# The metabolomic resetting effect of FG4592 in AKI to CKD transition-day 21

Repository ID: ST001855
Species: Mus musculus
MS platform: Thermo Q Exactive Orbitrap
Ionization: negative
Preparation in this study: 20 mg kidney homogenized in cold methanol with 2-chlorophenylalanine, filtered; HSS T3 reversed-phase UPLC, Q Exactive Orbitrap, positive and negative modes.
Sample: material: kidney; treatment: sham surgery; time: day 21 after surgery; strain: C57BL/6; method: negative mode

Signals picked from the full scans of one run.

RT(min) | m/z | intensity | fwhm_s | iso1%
0.51 | 241.083 | 1.2e5 | 11 | -
0.51 | 180.066 | 8.1e4 | 43 | -
0.51 | 157.086 | 6.8e4 | 9 | -
0.56 | 127.039 | 5.1e4 | 46 | -
0.58 | 125.034 | 3.7e5 | 12 | -
0.58 | 118.050 | 2.2e5 | 12 | -
0.58 | 140.985 | 1.4e5 | 41 | -
0.58 | 102.026 | 9.4e4 | 14 | -
0.58 | 155.045 | 6.5e4 | 27 | -
0.58 | 194.913 | 5.3e4 | 34 | -
0.58 | 167.034 | 4.5e4 | 36 | -
0.58 | 139.050 | 4.0e4 | 16 | -
0.58 | 161.023 | 3.6e4 | 34 | -
0.58 | 162.030 | 3.5e4 | 42 | -
0.58 | 170.081 | 3.1e4 | 27 | -
0.58 | 134.024 | 3.0e4 | 10 | -
0.58 | 178.086 | 2.8e4 | 8 | -
0.58 | 229.025 | 2.4e4 | 17 | -
0.58 | 226.966 | 2.4e4 | 13 | -
0.58 | 175.050 | 2.2e4 | 16 | -
0.58 | 202.071 | 2.2e4 | 11 | -
0.61 | 87.007 | 2.6e5 | 9 | -
0.61 | 135.893 | 2.3e5 | 41 | -
0.61 | 171.019 | 2.1e5 | 26 | -
0.61 | 132.899 | 1.1e5 | 34 | -
0.61 | 160.039 | 6.5e4 | 41 | -
0.61 | 194.895 | 6.5e4 | 7 | -
0.61 | 193.050 | 6.3e4 | 54 | -
0.61 | 177.902 | 5.1e4 | 21 | -
0.61 | 154.946 | 4.9e4 | 31 | -
0.61 | 213.879 | 4.8e4 | 16 | -
0.61 | 118.040 | 4.6e4 | 15 | -
0.61 | 185.092 | 3.2e4 | 16 | -
0.61 | 124.050 | 2.7e4 | 15 | -
0.61 | 274.888 | 2.6e4 | 10 | -
0.61 | 255.881 | 2.5e4 | 11 | -
0.61 | 159.055 | 2.5e4 | 12 | -
0.61 | 152.071 | 2.4e4 | 15 | -
0.61 | 174.055 | 2.3e4 | 16 | -
0.61 | 94.028 | 2.2e4 | 9 | -
0.64 | 142.050 | 3.5e5 | 43 | -
0.64 | 126.030 | 2.4e5 | 39 | -
0.64 | 127.014 | 2.3e5 | 10 | -
0.64 | 137.034 | 1.7e5 | 13 | -
0.64 | 172.097 | 1.0e5 | 43 | -
0.64 | 141.018 | 6.0e4 | 41 | -
0.64 | 161.035 | 4.6e4 | 16 | -
0.64 | 176.034 | 4.3e4 | 10 | -
0.64 | 157.050 | 4.0e4 | 40 | -
0.64 | 186.076 | 2.9e4 | 33 | -
0.64 | 194.082 | 2.7e4 | 15 | -
0.64 | 160.051 | 2.6e4 | 10 | -
0.64 | 196.984 | 2.6e4 | 23 | -
0.64 | 206.082 | 2.3e4 | 13 | -
0.64 | 97.028 | 2.2e4 | 12 | -
0.64 | 184.097 | 2.2e4 | 12 | -
0.66 | 112.984 | 4.6e5 | 44 | -
0.66 | 129.018 | 2.1e5 | 18 | -
0.66 | 151.050 | 9.5e4 | 43 | -
0.66 | 112.003 | 4.9e4 | 24 | -
0.66 | 167.045 | 3.8e4 | 38 | -
0.66 | 100.003 | 3.8e4 | 29 | -
0.66 | 165.030 | 3.4e4 | 25 | -
0.66 | 169.061 | 3.1e4 | 19 | -
0.66 | 241.119 | 2.5e4 | 12 | -
0.66 | 164.046 | 2.2e4 | 10 | -
0.68 | 194.896 | 6.4e4 | 10 | -
0.68 | 88.002 | 4.3e4 | 40 | -
0.68 | 161.081 | 2.3e4 | 12 | -
0.69 | 158.081 | 3.8e5 | 21 | -
0.69 | 208.934 | 3.1e5 | 32 | -
0.69 | 127.014 | 2.7e5 | 3 | -
0.69 | 113.023 | 1.6e5 | 13 | -
0.69 | 129.054 | 1.4e5 | 13 | -
0.69 | 140.034 | 9.1e4 | 47 | -
0.69 | 194.915 | 6.5e4 | 31 | -
0.69 | 218.963 | 4.2e4 | 34 | -
0.69 | 288.910 | 3.5e4 | 29 | -
0.69 | 181.061 | 3.1e4 | 27 | -
0.69 | 213.088 | 2.9e4 | 11 | -
0.69 | 145.086 | 2.6e4 | 13 | -
0.70 | 137.023 | 3.4e5 | 13 | -
0.70 | 130.050 | 2.3e5 | 14 | 8
0.70 | 131.034 | 2.0e5 | 14 | -
0.70 | 102.018 | 1.1e5 | 18 | -
0.70 | 164.034 | 6.4e4 | 40 | -
0.70 | 201.124 | 5.2e4 | 53 | -
0.70 | 132.065 | 3.4e4 | 15 | -
0.70 | 157.061 | 2.3e4 | 4 | -
0.71 | 117.018 | 2.8e5 | 11 | -
0.71 | 163.014 | 4.2e4 | 32 | -
0.71 | 138.030 | 4.1e4 | 27 | -
0.71 | 209.934 | 3.4e4 | 30 | -
0.71 | 193.910 | 3.0e4 | 33 | -
0.71 | 124.039 | 3.1e5 | 16 | -
0.71 | 166.043 | 4.8e4 | 36 | -
0.71 | 172.022 | 2.4e4 | 14 | -
0.72 | 215.009 | 4.6e5 | 47 | -
0.72 | 125.034 | 2.5e5 | 9 | -
0.72 | 144.065 | 2.4e5 | 15 | -
0.72 | 162.019 | 1.5e5 | 43 | -
0.72 | 286.912 | 8.0e4 | 31 | -
0.72 | 118.926 | 7.9e4 | 34 | -
0.72 | 189.030 | 2.8e4 | 15 | -
0.72 | 132.011 | 2.4e4 | 13 | -
0.72 | 196.903 | 4.0e5 | 34 | -
0.72 | 87.007 | 3.7e5 | 6 | -
0.72 | 210.931 | 1.4e5 | 31 | -
0.72 | 123.007 | 1.2e5 | 12 | -
0.72 | 141.029 | 1.1e5 | 44 | -
0.72 | 112.014 | 6.5e4 | 37 | -
0.72 | 232.924 | 5.5e4 | 23 | -
0.72 | 428.838 | 5.5e4 | 32 | -
0.72 | 190.014 | 5.0e4 | 44 | -
0.72 | 287.166 | 4.5e4 | 44 | -
0.72 | 197.909 | 2.5e4 | 18 | -
0.73 | 350.861 | 2.7e5 | 33 | -
0.73 | 197.902 | 4.7e4 | 34 | -
0.73 | 109.028 | 4.5e4 | 17 | -
0.73 | 117.927 | 3.1e5 | 36 | -
0.73 | 172.039 | 2.8e4 | 22 | -
0.73 | 227.960 | 2.6e4 | 10 | -
0.73 | 210.077 | 2.4e4 | 38 | -
0.74 | 139.014 | 8.3e4 | 41 | -
0.74 | 216.013 | 5.0e4 | 38 | -
0.75 | 118.050 | 1.9e5 | 4 | -
0.75 | 147.029 | 1.7e5 | 17 | -
0.75 | 137.034 | 1.6e5 | 10 | -
0.75 | 110.023 | 8.2e4 | 46 | -
0.75 | 174.076 | 2.3e4 | 16 | -
0.75 | 127.014 | 2.5e5 | 2 | -
0.76 | 242.873 | 2.8e4 | 25 | -
0.76 | 130.050 | 2.1e5 | 1 | -
0.76 | 270.889 | 9.2e4 | 34 | -
0.76 | 152.045 | 3.5e4 | 17 | -
0.76 | 152.034 | 7.9e4 | 47 | -
0.76 | 131.081 | 2.2e4 | 3 | -
0.77 | 137.023 | 3.3e5 | 6 | -
0.77 | 117.018 | 2.8e5 | 3 | -
0.77 | 149.023 | 6.8e4 | 44 | -
0.77 | 180.059 | 2.7e4 | 24 | -
0.77 | 188.092 | 2.2e4 | 5 | -
0.77 | 127.014 | 2.4e5 | 1 | -
0.77 | 195.909 | 4.8e4 | 4 | -
0.77 | 196.061 | 2.5e4 | 16 | -
0.77 | 338.796 | 2.3e4 | 4 | -
0.78 | 123.007 | 1.2e5 | 31 | -
0.78 | 352.858 | 4.1e4 | 33 | -
0.78 | 182.045 | 2.6e4 | 15 | -
0.78 | 172.061 | 3.4e4 | 24 | -
0.78 | 193.071 | 2.2e4 | 2 | -
0.79 | 144.065 | 2.2e5 | 2 | -
0.79 | 163.003 | 3.5e4 | 28 | -
0.79 | 116.034 | 2.6e5 | 19 | -
0.79 | 201.112 | 3.5e4 | 38 | -
0.79 | 150.019 | 2.4e4 | 14 | -
0.79 | 198.076 | 2.4e4 | 21 | -
0.80 | 87.007 | 4.0e5 | 4 | -
0.80 | 127.014 | 2.4e5 | 3 | -
0.80 | 130.050 | 2.4e5 | 2 | -
0.80 | 118.050 | 2.0e5 | 6 | -
0.80 | 235.953 | 5.9e4 | 33 | -
0.80 | 190.050 | 2.5e4 | 16 | -
0.80 | 124.039 | 3.1e5 | 3 | -
0.80 | 171.946 | 5.8e4 | 33 | -
0.80 | 168.066 | 3.8e4 | 42 | -
0.81 | 159.084 | 4.0e4 | 42 | -
0.81 | 187.108 | 2.2e4 | 37 | -
0.81 | 131.034 | 1.9e5 | 1 | -
0.82 | 144.065 | 2.2e5 | 3 | -
0.82 | 194.898 | 6.6e4 | 5 | -
0.82 | 141.066 | 2.3e4 | 15 | -
0.83 | 117.018 | 2.9e5 | 3 | -
0.83 | 129.018 | 1.9e5 | 2 | -
0.83 | 123.019 | 3.6e4 | 28 | -
0.83 | 131.034 | 2.0e5 | 9 | -
0.83 | 212.999 | 2.5e4 | 3 | -
0.83 | 102.955 | 2.5e4 | 16 | -
0.84 | 87.007 | 3.8e5 | 2 | -
0.84 | 130.050 | 2.3e5 | 8 | -
0.84 | 175.060 | 3.0e4 | 37 | -
0.85 | 234.872 | 3.9e4 | 33 | -
0.85 | 91.002 | 9.5e4 | 19 | -
0.85 | 199.097 | 2.7e4 | 22 | -
0.85 | 144.065 | 2.4e5 | 3 | -
0.85 | 176.894 | 3.3e4 | 19 | -
0.86 | 118.931 | 2.6e4 | 17 | -
0.87 | 147.065 | 5.4e4 | 38 | -
0.87 | 313.932 | 4.4e4 | 29 | -
0.87 | 152.045 | 3.1e4 | 2 | -
0.87 | 147.029 | 1.8e5 | 2 | -
0.87 | 194.896 | 6.4e4 | 6 | -
0.87 | 132.922 | 4.0e4 | 34 | -
0.87 | 179.034 | 2.6e4 | 17 | -
0.87 | 278.982 | 2.2e4 | 1 | -
0.88 | 286.081 | 2.4e4 | 42 | -
0.88 | 337.797 | 2.2e4 | 5 | -
0.88 | 273.884 | 3.4e5 | 34 | -
0.88 | 137.023 | 3.3e5 | 6 | -
0.88 | 116.034 | 2.5e5 | 4 | -
